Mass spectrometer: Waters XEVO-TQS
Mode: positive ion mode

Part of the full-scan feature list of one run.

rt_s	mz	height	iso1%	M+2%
548	848.138	7.1e7	-	-
548	848.202	7.1e7	-	-
548	848.778	7.0e7	-	-
548	849.098	6.9e7	-	-
548	848.714	6.7e7	-	-
548	849.290	6.6e7	-	-
548	849.226	6.5e7	-	-
550	359.654	8.9e7	-	-
550	848.522	7.3e7	-	-
550	789.177	6.3e7	-	-
554	763.122	1.3e8	-	-
556	770.740	1.3e8	-	-
556	792.698	1.3e8	-	-
556	770.804	1.3e8	-	-
556	792.762	1.3e8	-	-
556	767.795	1.2e8	-	-
556	783.928	9.8e7	-	-
556	763.378	9.5e7	-	-
556	814.593	8.4e7	-	-
558	735.530	1.3e8	-	-
558	763.058	1.3e8	-	-
558	735.402	1.3e8	-	-
558	735.658	1.3e8	-	-
558	735.594	1.3e8	-	-
558	744.364	1.3e8	-	-
558	733.929	1.3e8	-	-
558	744.493	1.2e8	-	-
558	744.557	1.2e8	-	-
558	744.300	1.2e8	-	-
558	763.186	1.2e8	-	-
558	763.250	1.1e8	-	-
558	763.314	1.1e8	-	-
558	735.722	1.1e8	-	-
558	744.044	8.4e7	-	-
560	837.831	1.3e8	-	-
560	838.279	1.2e8	-	-
560	838.215	1.2e8	-	-
564	145.400	1.3e8	-	-
564	147.322	1.3e8	-	-
564	146.489	1.3e8	-	-
564	147.386	1.2e8	-	-
564	146.425	1.2e8	-	-
564	144.376	1.2e8	-	-
564	182.862	9.5e7	-	-
564	146.361	7.9e7	-	-
564	146.041	5.1e7	-	-
564	145.977	5.0e7	-	-
564	182.478	4.9e7	-	-
566	145.465	1.3e8	-	-
566	147.450	1.0e8	-	-
566	145.529	9.2e7	-	-
570	279.617	3.3e7	-	-
570	235.755	2.1e7	-	-
570	617.542	1.5e7	-	-
570	615.557	1.5e7	-	-
570	617.670	1.3e7	-	-
570	235.435	1.0e7	-	-
570	74.123	8.6e6	-	-
570	73.931	7.9e6	-	-
570	74.315	7.7e6	-	-
572	278.401	5.8e6	-	-
574	280.834	2.5e6	-	-
576	193.812	3.7e6	-	-
576	193.941	3.0e6	-	-
584	111.844	3.2e6	-	-
584	198.871	2.9e6	-	-
584	194.133	2.4e6	-	-
586	151.164	2.4e6	-	-
588	113.381	3.6e6	-	-
588	219.042	2.1e6	-	-
590	138.869	2.5e6	-	-
590	222.500	2.3e6	-	-
592	131.504	9.6e6	-	-
592	118.376	3.7e6	-	-
